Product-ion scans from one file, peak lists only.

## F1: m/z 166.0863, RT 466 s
strong (>30%): 94.0651 120.0443 138.0548
medium (5-30%): 166.0862
